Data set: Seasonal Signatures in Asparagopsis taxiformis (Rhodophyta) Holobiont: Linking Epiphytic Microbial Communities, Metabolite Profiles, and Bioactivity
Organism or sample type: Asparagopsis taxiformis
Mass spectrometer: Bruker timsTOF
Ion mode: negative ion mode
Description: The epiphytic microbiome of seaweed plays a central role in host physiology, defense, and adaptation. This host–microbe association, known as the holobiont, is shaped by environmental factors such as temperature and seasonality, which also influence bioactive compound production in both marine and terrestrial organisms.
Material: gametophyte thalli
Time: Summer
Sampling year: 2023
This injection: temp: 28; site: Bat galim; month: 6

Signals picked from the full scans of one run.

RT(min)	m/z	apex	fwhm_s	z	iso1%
10.90	669.4099	2.0e3	48	-	-
10.90	727.4138	1.8e3	15	-	-
10.90	591.4312	1.6e3	65	-	-
10.90	764.5805	1.5e3	17	-	-
10.90	529.4643	1.5e3	9	-	-
10.90	425.1860	1.4e3	19	-	-
10.90	677.2770	1.2e3	11	-	-
10.93	411.3485	2.1e3	9	-	-
10.93	665.4899	2.1e3	88	-	-
10.93	332.7286	1.9e3	37	-	-
10.93	365.2190	1.6e3	45	-	-
10.97	320.9989	2.6e3	9	-	-
10.97	760.6209	2.1e3	62	-	-
10.97	220.8296	2.0e3	78	-	-
10.97	717.6106	1.8e3	77	-	-
10.97	846.6398	1.6e3	30	-	-
10.97	853.5320	1.5e3	13	-	-
10.97	171.1028	1.5e3	71	-	-
10.97	749.5416	1.3e3	13	-	-
11.00	552.4646	2.9e3	8	-	-
11.00	899.5521	2.8e3	15	1	57
11.00	691.5809	2.7e3	81	-	-
11.00	555.2677	2.7e3	118	1	51
11.00	916.7283	2.4e3	11	1	70
11.00	735.4425	1.8e3	17	-	-
11.00	718.5774	1.6e3	17	-	-
11.00	418.3439	1.6e3	41	-	-
11.00	717.5742	1.6e3	37	-	-
11.00	549.4238	1.5e3	51	-	-
11.00	625.4005	1.4e3	38	-	-
11.03	804.5022	3.2e3	32	-	-
11.03	553.3124	3.2e3	42	1	43
11.03	539.3270	3.0e3	56	1	46
11.03	452.0186	2.7e3	8	-	-
11.03	983.3953	2.6e3	16	-	-
11.03	702.5456	2.4e3	46	-	-
11.03	913.5716	2.3e3	15	1	66
11.03	631.2904	2.3e3	73	-	-
11.03	443.1421	2.0e3	90	-	-
11.03	633.2880	1.9e3	79	-	-
11.03	755.4286	1.9e3	26	-	-
11.03	715.4193	1.9e3	9	-	-
11.03	455.2719	1.7e3	57	-	-
11.03	171.1394	1.7e3	39	-	-
11.03	253.0936	1.6e3	21	-	-
11.03	725.4519	1.6e3	24	-	-
11.03	100.9339	1.6e3	14	-	-
11.03	757.5247	1.6e3	18	-	-
11.03	199.1705	1.5e3	38	-	-
11.03	517.2816	1.4e3	9	-	-
11.03	697.4100	1.3e3	19	-	-
11.03	799.5560	1.2e3	9	-	-
11.06	537.3937	3.1e3	38	-	-
11.06	221.0675	3.0e3	71	-	-
11.06	864.5230	3.0e3	28	1	61
11.06	735.5270	2.8e3	44	1	61
11.06	917.4613	2.8e3	18	1	53
11.06	657.3363	2.8e3	45	-	-
11.06	839.5494	2.7e3	17	1	69
11.06	598.5055	2.6e3	11	-	-
11.06	765.5569	2.4e3	47	-	-
11.06	845.6379	2.3e3	50	-	-
11.06	612.5217	2.1e3	8	-	-
11.06	144.9650	2.1e3	143	-	-
11.06	103.0038	2.0e3	54	-	-
11.06	363.1852	2.0e3	81	-	-
11.06	585.3613	1.9e3	47	-	-
11.06	710.2652	1.8e3	15	-	-
11.06	571.4589	1.8e3	8	-	-
11.06	174.0773	1.7e3	28	-	-
11.06	228.8334	1.7e3	70	-	-
11.06	740.2178	1.6e3	8	-	-
11.06	421.1487	1.5e3	15	-	-
11.06	236.1058	1.5e3	59	-	-
11.06	746.3477	1.5e3	14	-	-
11.06	196.8430	1.3e3	14	-	-
11.06	719.4845	1.3e3	13	-	-
11.09	515.2820	2.8e3	25	-	-
11.09	485.2716	2.7e3	47	-	-
11.09	501.4171	2.6e3	62	-	-
11.09	755.5288	2.5e3	37	-	-
11.09	719.5506	2.4e3	37	1	57
11.09	141.0173	2.0e3	48	-	-
11.09	909.4334	1.9e3	16	-	-
11.09	334.7265	1.8e3	37	-	-
11.09	738.2203	1.5e3	9	-	-
11.09	655.5163	1.4e3	18	-	-
11.09	279.8132	1.3e3	26	-	-
11.12	419.1522	2.9e3	26	-	-
11.12	127.0016	2.8e3	60	-	-
11.12	459.8596	2.7e3	7	-	-
11.12	383.1752	2.2e3	106	-	-
11.12	121.0297	2.1e3	56	-	-
11.12	647.3071	2.1e3	33	-	-
11.12	732.3309	2.1e3	18	-	-
11.12	770.4935	1.4e3	9	-	-
11.12	680.4778	1.3e3	9	-	-
11.18	393.3740	1.8e3	14	-	-
11.18	948.4085	1.4e3	10	-	-
11.21	984.3905	2.1e3	12	1	63
